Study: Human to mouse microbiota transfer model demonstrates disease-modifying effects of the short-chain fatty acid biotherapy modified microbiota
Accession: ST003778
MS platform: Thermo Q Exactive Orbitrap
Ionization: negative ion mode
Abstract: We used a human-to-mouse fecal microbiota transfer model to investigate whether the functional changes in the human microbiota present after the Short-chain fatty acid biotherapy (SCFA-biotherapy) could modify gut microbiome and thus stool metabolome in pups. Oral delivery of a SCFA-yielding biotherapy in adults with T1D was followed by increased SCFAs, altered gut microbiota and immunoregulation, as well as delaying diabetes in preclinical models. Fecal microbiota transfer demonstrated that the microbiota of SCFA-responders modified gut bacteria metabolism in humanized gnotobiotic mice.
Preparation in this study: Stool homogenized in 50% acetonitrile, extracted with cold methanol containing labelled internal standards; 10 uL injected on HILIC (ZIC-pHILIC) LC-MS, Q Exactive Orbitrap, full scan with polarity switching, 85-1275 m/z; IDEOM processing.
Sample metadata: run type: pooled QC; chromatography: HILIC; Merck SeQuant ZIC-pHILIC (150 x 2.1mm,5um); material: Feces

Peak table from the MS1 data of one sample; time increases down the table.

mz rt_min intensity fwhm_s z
233.1027 12.41 1.6e6 43 -
273.1455 12.41 3.4e5 20 -
412.1465 12.41 2.8e5 35 -
342.1314 12.41 2.7e5 11 -
320.0983 12.43 1.2e6 46 1
210.0774 12.43 7.0e5 27 -
309.0612 12.43 4.9e5 15 -
114.0194 12.43 3.2e5 21 -
187.1085 12.44 1.8e6 15 -
216.0986 12.44 1.7e6 22 -
171.0408 12.44 1.7e6 23 -
278.0878 12.44 1.4e6 27 -
269.0679 12.44 9.6e5 18 -
152.9861 12.44 7.3e5 13 -
387.1392 12.44 5.4e5 40 -
338.1098 12.44 4.2e5 14 -
408.1508 12.44 3.8e5 22 -
290.0610 12.44 3.2e5 14 -
290.1222 12.46 6.7e5 17 -
87.0086 12.46 3.7e5 68 -
417.1291 12.46 3.1e5 18 -
458.1526 12.46 3.0e5 28 -
150.0419 12.47 1.8e6 17 -
185.0123 12.47 1.3e6 15 -
136.0878 12.47 1.3e6 22 -
283.0683 12.47 5.0e5 14 -
253.0353 12.47 2.8e5 33 -
94.9804 12.49 1.9e6 13 -
257.0777 12.49 8.5e5 34 -
290.1415 12.49 3.6e5 10 -
583.1959 12.49 3.4e5 17 -
208.0471 12.49 2.7e5 11 -
564.1425 12.50 4.1e5 24 -
290.0339 12.50 3.4e5 7 -
222.0075 12.50 2.7e5 19 -
282.0607 12.52 3.5e5 75 -
208.0614 12.52 2.7e5 70 -
228.0987 12.54 1.7e6 19 -
236.0771 12.54 1.3e6 17 -
304.0496 12.54 7.2e5 16 -
261.0873 12.54 4.8e5 21 -
197.0562 12.54 4.2e5 13 -
192.9809 12.54 3.0e5 15 -
180.0775 12.55 2.6e6 24 -
191.0194 12.55 1.2e6 16 -
212.0561 12.55 8.9e5 56 -
325.1010 12.55 4.9e5 20 -
166.9572 12.55 4.4e5 129 -
518.1171 12.55 3.9e5 13 -
594.2134 12.55 3.9e5 15 -
364.1161 12.55 3.0e5 14 -
563.1393 12.57 1.4e6 27 -
137.0354 12.57 6.7e5 28 -
206.9967 12.57 4.4e5 18 -
314.0864 12.57 3.6e5 19 -
249.0049 12.57 3.5e5 15 -
202.0355 12.57 3.4e5 20 -
343.1618 12.57 2.8e5 12 -
202.0607 12.57 2.7e5 21 -
531.1495 12.58 7.3e5 15 1
365.1354 12.58 6.0e5 27 -
343.1026 12.58 5.4e5 27 -
174.0404 12.58 5.2e5 18 -
165.0766 12.58 4.9e5 17 -
359.1932 12.58 4.7e5 24 -
333.0281 12.58 4.6e5 21 -
210.0880 12.58 3.7e5 16 -
341.0970 12.58 3.5e5 20 -
258.0977 12.60 1.3e6 55 -
242.1143 12.60 1.2e6 19 -
401.1677 12.60 5.8e5 61 -
332.1097 12.60 5.0e5 14 -
243.0983 12.60 4.7e5 57 -
377.1558 12.60 3.3e5 29 -
346.1133 12.60 3.2e5 15 -
553.1870 12.60 3.0e5 16 -
448.1090 12.60 3.0e5 21 -
173.0453 12.60 2.9e5 25 -
377.1118 12.60 2.8e5 9 -
155.0348 12.60 2.7e5 41 -
217.1189 12.60 2.7e5 15 -
201.0769 12.61 6.8e5 47 -
341.1468 12.61 5.6e5 23 -
520.1327 12.61 4.5e5 14 -
366.1153 12.61 3.0e5 14 -
175.0609 12.63 2.9e6 23 -
360.1602 12.63 2.0e6 22 1
158.0820 12.63 1.5e6 29 -
120.0697 12.63 6.9e5 17 -
159.0408 12.63 5.8e5 19 -
182.0126 12.63 5.4e5 15 -
234.0977 12.63 4.3e5 20 -
165.0666 12.63 4.0e5 24 -
132.0300 12.63 3.7e5 19 -
160.0401 12.63 3.6e5 17 -
426.1260 12.64 2.7e6 24 1
155.0017 12.64 2.4e6 14 -
300.1199 12.64 2.3e6 21 1
367.1240 12.64 1.9e6 25 -
175.0720 12.64 1.2e6 22 -
266.0780 12.64 1.1e6 24 -
289.1400 12.64 9.4e5 34 -
220.0824 12.64 8.1e5 28 -
300.0712 12.64 6.1e5 47 -
89.0240 12.64 4.5e5 25 -
314.0702 12.64 4.1e5 22 -
215.0668 12.64 3.8e5 24 -
160.0977 12.64 3.2e5 15 -
275.0229 12.64 2.9e5 20 -
490.1225 12.66 4.3e5 15 -
276.0730 12.66 4.0e5 15 -
370.1251 12.66 3.2e5 21 -
122.9755 12.66 3.2e5 79 -
379.1502 12.66 3.1e5 22 -
321.0281 12.66 2.9e5 16 -
168.0776 12.67 1.1e6 15 -
268.0826 12.67 1.0e6 34 -
252.0877 12.67 7.3e5 19 -
278.0451 12.67 6.6e5 13 -
151.0610 12.67 5.1e5 13 -
218.1031 12.67 3.8e5 30 -
385.1606 12.67 3.5e5 23 -
297.1202 12.69 8.9e5 23 -
304.1227 12.69 5.0e5 46 -
320.1725 12.69 3.8e5 20 -
287.0345 12.69 3.3e5 17 -
228.0622 12.70 2.9e6 15 -
321.0820 12.70 1.2e6 33 -
287.0518 12.70 7.4e5 15 -
356.1206 12.70 4.8e5 25 -
283.0934 12.70 4.5e5 22 -
176.0642 12.70 3.1e5 17 -
366.1388 12.70 2.8e5 28 -
382.1367 12.70 2.7e5 16 -
398.0743 12.72 7.7e5 25 -
339.0718 12.72 4.6e5 19 -
255.0983 12.72 3.8e5 16 -
276.1385 12.72 3.6e5 17 -
352.0422 12.72 3.4e5 16 -
381.1395 12.73 6.4e5 24 -
391.1359 12.73 4.8e5 24 -
373.1243 12.73 4.3e5 16 -
368.1264 12.73 3.1e5 26 -
511.2508 12.73 2.8e5 19 -
203.0670 12.75 2.3e6 30 -
299.0867 12.75 7.8e5 16 -
288.0714 12.75 7.4e5 26 -
298.1046 12.75 4.1e5 26 -
335.1467 12.75 3.1e5 23 -
403.0866 12.75 3.0e5 21 -
178.0718 12.76 2.2e6 17 -
245.0429 12.76 2.0e6 19 -
287.1246 12.76 5.6e5 26 -
321.0646 12.76 4.9e5 11 -
797.1547 12.76 4.1e5 16 -
303.0910 12.76 3.3e5 12 -
152.0828 12.78 6.6e5 18 -
169.0173 12.78 3.2e5 11 -
297.1044 12.78 3.1e5 21 -
207.0506 12.79 2.2e6 28 -
122.0246 12.79 1.5e6 15 -
196.0725 12.79 1.3e6 22 -
286.1882 12.79 1.1e6 20 -
156.0776 12.79 5.1e5 15 -
194.0434 12.81 6.7e5 29 -
337.1135 12.81 6.3e5 27 -
313.0562 12.81 4.9e5 24 -
298.0696 12.81 2.7e5 17 -
154.0144 12.82 1.8e6 25 1
296.0998 12.82 1.6e6 24 -
154.0619 12.82 1.1e6 26 -
347.1111 12.82 1.0e6 20 -
302.0877 12.84 2.5e6 21 -
162.0770 12.84 1.0e6 16 -
319.1147 12.84 8.1e5 25 -
199.0281 12.84 7.3e5 25 -
325.1147 12.84 3.4e5 21 -
294.9910 12.84 3.3e5 29 -
355.1500 12.84 3.0e5 17 -
167.0130 12.85 2.6e6 14 -
231.0871 12.85 1.2e6 75 -
246.0614 12.85 9.4e5 19 -
413.1304 12.85 5.0e5 24 -
330.1308 12.85 4.6e5 45 -
398.5759 12.85 4.1e5 27 -
325.0782 12.85 3.3e5 12 -
281.0659 12.87 5.3e5 31 -
315.2034 12.87 4.4e5 21 -
118.0508 12.87 4.4e5 20 -
299.1019 12.87 3.8e5 14 -
144.0300 12.87 2.9e5 48 -
126.9049 12.87 2.7e5 19 -
190.0719 12.88 2.3e6 22 1
129.0192 12.88 2.1e6 25 -
224.0675 12.88 5.2e5 13 -
357.0767 12.88 3.8e5 20 -
368.0980 12.88 3.2e5 54 -
317.0780 12.88 3.2e5 14 -
117.0192 12.88 3.0e5 84 -
327.1313 12.88 3.0e5 20 -
